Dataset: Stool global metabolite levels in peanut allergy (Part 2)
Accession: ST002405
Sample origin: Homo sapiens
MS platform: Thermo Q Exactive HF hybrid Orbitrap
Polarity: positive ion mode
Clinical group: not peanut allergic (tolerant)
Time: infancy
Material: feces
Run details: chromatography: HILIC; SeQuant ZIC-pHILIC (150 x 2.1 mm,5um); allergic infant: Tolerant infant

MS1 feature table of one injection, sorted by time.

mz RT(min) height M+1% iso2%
239.0997 7.16 9.1e4 - -
166.5564 7.16 9.1e4 - -
171.1131 7.18 6.2e5 8 -
295.0676 7.18 3.8e5 - -
205.1175 7.18 3.7e5 - -
234.0784 7.18 3.0e5 - -
200.0911 7.18 2.8e5 - -
372.1885 7.18 2.4e5 - -
171.1495 7.18 2.3e5 - -
277.1174 7.18 2.0e5 - -
175.1081 7.18 1.9e5 - -
88.0398 7.18 1.9e5 - -
337.1047 7.18 1.6e5 - -
224.1291 7.18 1.4e5 - -
200.0533 7.18 1.3e5 - -
210.0498 7.18 1.2e5 - -
101.0604 7.18 1.1e5 - -
158.1182 7.18 1.1e5 - -
156.0659 7.18 9.8e4 - -
338.3406 7.18 9.5e4 - -
215.1029 7.18 9.3e4 - -
377.1733 7.18 8.9e4 - -
127.0623 7.20 3.2e5 - -
206.1027 7.20 3.1e5 - -
175.0024 7.20 1.9e5 - -
227.1015 7.20 1.6e5 - -
337.1013 7.20 1.5e5 - -
200.0552 7.20 1.3e5 - -
164.0925 7.20 1.3e5 - -
174.1132 7.20 1.3e5 - -
451.2454 7.20 1.2e5 - -
138.0433 7.22 4.3e5 - -
374.1806 7.22 3.5e5 21 -
205.1189 7.22 3.4e5 - -
200.0926 7.22 3.2e5 - -
146.9809 7.22 2.7e5 - -
246.1436 7.22 2.6e5 - -
188.0923 7.22 2.3e5 - -
372.1846 7.22 2.2e5 - -
139.0183 7.22 2.2e5 - -
88.0763 7.22 2.1e5 - -
188.1279 7.22 1.9e5 - -
160.0608 7.22 1.3e5 - -
192.0874 7.22 1.2e5 - -
183.0689 7.22 1.1e5 - -
164.0921 7.22 1.0e5 - -
72.0816 7.24 4.8e5 - -
114.0561 7.24 3.9e5 - -
154.0728 7.24 2.4e5 - -
100.0764 7.24 1.6e5 - -
184.0585 7.24 1.4e5 - -
214.0918 7.24 1.3e5 - -
266.1069 7.24 1.3e5 - -
199.1085 7.24 1.3e5 - -
451.2497 7.24 1.2e5 - -
128.0711 7.24 1.0e5 - -
143.0703 7.24 9.2e4 - -
148.0643 7.27 4.6e5 - -
217.1174 7.27 2.6e5 - -
269.1256 7.27 2.4e5 15 -
228.0968 7.27 1.8e5 - -
148.1287 7.27 1.8e5 - -
160.0320 7.27 1.6e5 - -
159.0632 7.27 1.6e5 - -
362.1788 7.27 1.4e5 - -
174.0583 7.27 1.3e5 - -
171.0768 7.27 1.3e5 - -
87.0447 7.27 1.1e5 - -
147.0655 7.27 1.1e5 - -
222.0770 7.27 9.9e4 - -
192.0687 7.27 9.5e4 - -
121.0289 7.29 5.0e5 - -
142.0867 7.29 4.6e5 - -
190.0981 7.29 3.3e5 16 -
137.0175 7.29 2.7e5 - -
110.0355 7.29 2.0e5 - -
188.0927 7.29 2.0e5 - -
128.0460 7.29 2.0e5 - -
148.0613 7.29 1.8e5 - -
277.1145 7.29 1.7e5 - -
355.1209 7.29 1.5e5 - -
355.1004 7.29 1.5e5 16 -
355.1041 7.29 1.3e5 18 -
237.1245 7.29 1.3e5 - -
215.1035 7.29 9.2e4 - -
269.1232 7.31 3.1e5 12 -
374.1840 7.31 2.9e5 - -
214.1275 7.31 2.9e5 - -
246.1459 7.31 2.7e5 17 -
112.0511 7.31 1.5e5 - -
244.1126 7.31 1.4e5 - -
165.0763 7.31 1.3e5 - -
190.1078 7.31 1.3e5 - -
111.0445 7.31 1.2e5 - -
204.0874 7.31 9.1e4 - -
129.0551 7.31 8.8e4 - -
206.1030 7.34 4.8e5 - -
256.1374 7.34 3.1e5 - -
284.1338 7.34 2.8e5 8 -
179.0917 7.34 2.6e5 - -
235.1122 7.34 2.6e5 - -
284.1366 7.34 2.2e5 10 -
137.0273 7.34 2.1e5 - -
228.0987 7.34 2.1e5 - -
174.0589 7.34 1.7e5 - -
244.1102 7.34 1.6e5 - -
237.1220 7.34 1.6e5 - -
143.0707 7.34 1.4e5 - -
184.0590 7.34 1.4e5 - -
90.0920 7.34 1.1e5 - -
342.1778 7.34 9.4e4 - -
103.0951 7.34 8.7e4 - -
139.1196 7.36 2.3e5 - -
162.0584 7.36 1.6e5 - -
88.0765 7.36 1.2e5 - -
342.1740 7.36 1.0e5 - -
228.0829 7.36 9.1e4 - -
186.1129 7.38 3.4e5 - -
203.1027 7.38 3.0e5 - -
282.1182 7.38 2.7e5 - -
149.0945 7.38 2.7e5 - -
152.1284 7.38 2.4e5 - -
220.0864 7.38 2.0e5 - -
147.6694 7.38 1.3e5 - -
189.0875 7.38 1.2e5 - -
202.2286 7.38 9.5e4 - -
278.1071 7.38 9.3e4 - -
114.0916 7.41 6.6e5 6 -
182.0675 7.41 4.3e5 - -
149.0941 7.41 2.8e5 - -
163.1334 7.41 2.1e5 - -
132.0739 7.41 1.7e5 - -
186.0768 7.41 1.7e5 - -
262.1635 7.41 1.2e5 - -
189.0879 7.41 9.5e4 - -
74.0241 7.41 9.2e4 - -
135.1019 7.43 6.6e5 8 -
132.1293 7.43 4.5e5 - -
282.1210 7.43 2.5e5 - -
148.1619 7.43 1.2e5 - -
121.0962 7.45 3.3e5 - -
235.1100 7.45 2.4e5 - -
148.5265 7.45 1.1e5 - -
123.0765 7.45 1.0e5 - -
198.0736 7.45 8.9e4 - -
188.1287 7.48 2.1e5 - -
162.0590 7.48 1.8e5 - -
171.1498 7.48 1.7e5 - -
170.0800 7.48 1.1e5 - -
328.1948 7.48 1.0e5 - -
286.1272 7.48 9.5e4 - -
323.1794 7.48 9.2e4 - -
148.0640 7.50 6.8e5 8 -
212.1034 7.50 5.7e5 - -
121.0481 7.50 4.8e5 - -
262.1655 7.50 2.1e5 10 -
170.0791 7.50 1.9e5 - -
186.0760 7.50 1.5e5 - -
173.1289 7.50 1.3e5 - -
236.0938 7.50 1.3e5 - -
90.0557 7.50 1.2e5 - -
200.1022 7.50 9.2e4 - -
132.1307 7.52 4.6e5 - -
221.0914 7.52 4.2e5 18 -
179.0821 7.52 2.1e5 - -
169.0699 7.52 1.7e5 - -
139.0981 7.52 1.1e5 - -
78.0669 7.55 2.0e5 - -
90.0920 7.55 1.2e5 - -
236.0962 7.55 1.1e5 - -
278.1042 7.55 1.1e5 - -
127.0704 7.55 9.3e4 - -
148.1295 7.57 6.0e5 - -
182.0680 7.57 2.9e5 - -
354.2831 7.57 1.4e5 - -
130.0867 7.57 9.4e4 - -
121.0963 7.59 5.0e5 - -
244.1280 7.59 1.7e5 - -
244.1304 7.59 1.6e5 - -
262.1661 7.59 1.5e5 - -
149.0945 7.59 1.4e5 - -
254.1124 7.59 1.2e5 - -
131.7701 7.59 1.2e5 - -
418.1669 7.59 1.0e5 - -
132.4354 7.59 9.4e4 - -
323.1829 7.59 9.0e4 - -
242.1590 7.59 8.9e4 - -
221.0929 7.62 4.2e5 - -
203.1035 7.62 2.6e5 - -
169.0972 7.62 2.4e5 - -
340.1738 7.62 2.1e5 - -
168.0657 7.62 1.9e5 - -
208.0422 7.62 1.1e5 - -
98.0970 7.62 1.0e5 - -
110.0716 7.62 9.2e4 - -
306.1348 7.62 8.7e4 - -
121.0966 7.64 4.6e5 - -
340.1771 7.64 2.0e5 21 -
123.0768 7.64 1.9e5 - -
132.0789 7.64 1.5e5 - -
